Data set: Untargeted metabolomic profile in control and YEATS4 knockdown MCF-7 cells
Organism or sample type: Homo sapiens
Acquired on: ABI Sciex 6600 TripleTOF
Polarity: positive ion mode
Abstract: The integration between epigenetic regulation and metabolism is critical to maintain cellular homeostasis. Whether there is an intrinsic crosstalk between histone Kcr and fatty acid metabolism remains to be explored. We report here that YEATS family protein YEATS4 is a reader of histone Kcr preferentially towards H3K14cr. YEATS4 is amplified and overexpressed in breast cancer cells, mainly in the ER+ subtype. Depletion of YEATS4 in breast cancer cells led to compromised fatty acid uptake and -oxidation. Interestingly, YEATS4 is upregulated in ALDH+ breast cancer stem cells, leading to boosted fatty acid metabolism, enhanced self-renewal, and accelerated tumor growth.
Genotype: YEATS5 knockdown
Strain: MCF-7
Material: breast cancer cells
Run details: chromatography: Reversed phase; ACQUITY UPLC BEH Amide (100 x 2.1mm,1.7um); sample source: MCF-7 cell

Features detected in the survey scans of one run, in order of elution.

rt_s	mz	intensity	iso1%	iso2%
20	666.087	1.3e3	69	-
20	668.100	3.3e3	42	15
21	696.956	1.7e3	-	-
22	694.168	1.1e4	-	-
22	473.976	7.2e3	-	-
22	491.311	6.0e3	-	-
25	319.327	1.2e4	-	-
25	336.356	1.0e4	-	-
25	495.344	3.3e3	26	-
25	416.324	2.8e3	-	-
25	84.054	2.0e3	-	-
25	111.069	1.4e3	-	-
25	497.358	3.3e3	-	-
25	130.081	2.9e3	-	-
25	371.365	2.0e3	30	-
25	394.404	2.0e3	-	-
26	251.021	1.2e4	-	-
26	380.387	1.0e4	-	-
26	363.359	6.7e3	-	-
26	460.355	6.4e3	-	-
26	452.455	5.1e3	-	-
26	100.087	3.2e3	-	-
26	216.005	3.2e3	-	-
26	74.068	3.1e3	-	-
26	224.005	3.0e3	-	-
26	208.196	2.0e3	-	-
26	225.214	1.7e3	-	-
27	424.421	1.3e4	24	-
27	123.070	1.3e4	-	-
27	369.127	1.2e4	-	-
27	265.038	9.0e3	-	-
27	367.385	8.1e3	30	-
27	335.233	5.8e3	15	-
27	247.126	1.7e3	-	-
27	310.242	2.7e3	-	-
27	474.020	2.3e3	-	-
27	88.086	2.2e3	-	-
27	83.020	2.0e3	-	-
27	329.049	1.8e3	12	38
27	327.051	1.7e3	-	-
27	119.049	1.6e3	-	-
27	268.139	1.5e3	-	-
27	100.947	1.4e3	-	-
27	114.105	1.4e3	-	-
28	468.452	1.0e4	-	-
28	536.237	6.9e3	44	-
28	249.013	5.0e3	-	-
28	610.267	3.9e3	56	-
28	684.295	1.8e3	-	-
29	647.546	3.6e3	40	-
29	798.621	1.9e3	-	-
30	447.406	1.0e4	-	-
31	327.021	3.0e3	-	-
31	383.347	2.6e3	-	-
31	412.235	1.9e3	-	-
32	437.334	3.5e3	-	-
33	750.537	1.4e4	-	-
33	447.277	1.4e4	-	-
33	310.322	1.2e4	-	-
33	275.185	1.1e4	-	-
33	806.551	1.1e4	-	-
33	558.175	8.4e3	-	-
33	292.212	8.1e3	-	-
33	244.200	7.6e3	-	-
33	391.260	6.8e3	-	-
33	507.374	6.5e3	-	-
33	284.305	6.3e3	-	-
33	450.326	6.0e3	-	-
33	198.191	2.9e3	-	-
33	476.340	2.7e3	-	-
33	163.153	2.5e3	-	-
33	462.325	2.2e3	-	-
33	519.354	2.0e3	-	-
33	667.481	2.0e3	-	-
33	330.311	1.6e3	-	-
33	463.345	1.1e4	-	-
33	109.104	6.3e3	-	-
33	155.110	5.6e3	-	-
33	354.349	5.6e3	-	-
33	263.246	5.3e3	-	-
33	209.162	2.9e3	-	-
33	371.330	2.8e3	-	-
33	342.200	1.6e3	-	-
33	506.434	1.6e3	-	-
34	352.336	1.1e4	-	-
34	438.398	1.0e4	-	-
34	464.350	6.1e3	-	-
34	425.393	5.1e3	-	-
34	387.382	4.8e3	-	-
34	611.213	3.0e3	-	-
34	539.187	2.5e3	-	-
34	684.232	2.2e3	-	-
34	504.302	2.0e3	-	-
34	263.093	5.8e3	-	-
34	314.317	5.8e3	-	-
34	217.115	4.6e3	-	-
34	278.257	4.0e3	-	-
34	612.207	2.7e3	-	-
34	475.156	2.3e3	-	-
34	223.983	2.0e3	-	-
34	334.325	1.6e3	-	-
34	758.251	1.4e3	-	-
35	496.441	1.1e4	-	-
35	409.177	9.8e3	-	-
35	295.129	9.3e3	-	-
35	135.085	8.7e3	-	-
35	409.295	7.8e3	-	-
35	418.236	3.2e3	-	-
35	107.089	1.7e3	-	-
36	121.067	1.2e4	-	-
36	522.255	1.1e4	-	-
36	175.153	1.1e4	-	-
36	905.510	6.2e3	-	-
36	214.188	4.4e3	-	-
36	103.057	3.9e3	-	-
36	127.043	3.3e3	-	-
36	129.058	2.4e3	-	-
36	370.346	2.2e3	-	-
36	685.231	1.8e3	-	-
36	522.394	1.4e4	-	-
36	924.578	1.2e4	58	-
36	865.535	5.2e3	61	-
36	695.533	5.0e3	58	28
36	922.561	4.7e3	-	-
36	939.564	2.3e3	-	-
36	1002.614	1.9e3	64	-
37	540.469	8.8e3	-	-
37	860.580	7.3e3	59	-
37	862.598	7.0e3	-	-
37	346.307	6.5e3	-	-
37	324.302	5.7e3	-	-
37	940.567	4.1e3	-	-
37	893.568	3.8e3	-	-
37	200.171	3.6e3	-	-
37	858.562	3.3e3	-	-
37	298.147	3.2e3	-	-
37	416.339	3.2e3	-	-
37	825.545	2.8e3	58	83
37	897.603	2.5e3	-	-
37	914.629	2.2e3	-	-
37	907.524	2.2e3	-	-
37	942.586	2.0e3	-	-
37	384.110	1.9e3	-	-
37	902.591	1.9e3	-	-
37	900.577	1.6e3	-	-
37	916.572	1.4e3	-	-
37	927.599	1.3e3	-	-
38	359.272	1.3e4	28	-
38	122.099	9.5e3	-	-
38	878.589	9.4e3	51	-
38	649.545	8.9e3	49	17
38	353.318	5.9e3	-	-
38	841.540	5.1e3	65	-
38	956.626	3.1e3	-	-
38	383.274	2.9e3	-	-
38	351.301	2.4e3	-	-
38	413.320	1.5e3	-	-
38	928.603	1.3e3	-	-
38	570.480	1.3e4	-	-
38	819.553	1.2e4	63	-
38	836.580	9.3e3	53	-
38	831.529	7.4e3	49	-
38	815.514	7.4e3	53	-
38	817.534	5.7e3	50	-
38	801.538	4.6e3	61	-
38	294.253	3.6e3	-	-
38	327.301	2.6e3	-	-
38	834.554	2.3e3	-	-
38	808.551	1.8e3	-	-
38	854.577	1.4e3	-	-
39	335.271	1.2e4	-	-
39	795.549	9.5e3	51	-
39	785.547	7.6e3	56	25
39	251.194	6.1e3	-	-
39	797.563	4.9e3	50	-
39	777.537	4.3e3	46	-
39	776.528	4.2e3	-	-
39	184.066	3.2e3	-	-
39	784.542	2.8e3	-	-
39	299.270	2.7e3	-	-
39	350.318	2.5e3	-	-
39	779.552	2.1e3	-	-
39	783.533	1.7e3	-	-
40	285.254	1.3e4	-	-
40	614.508	9.6e3	-	-
40	747.550	8.6e3	-	-
40	283.237	4.2e3	-	-
40	765.578	3.7e3	-	-
40	342.312	3.6e3	-	-
40	773.565	3.2e3	-	-
40	757.510	2.7e3	51	-
40	629.529	2.6e3	-	-
40	488.370	1.4e3	-	-
40	485.378	1.2e4	-	-
40	769.530	4.9e3	52	-
40	737.543	2.7e3	-	-
40	476.331	2.6e3	-	-
40	729.535	2.2e3	-	-
40	447.364	1.6e3	-	-
40	755.553	1.4e3	-	-
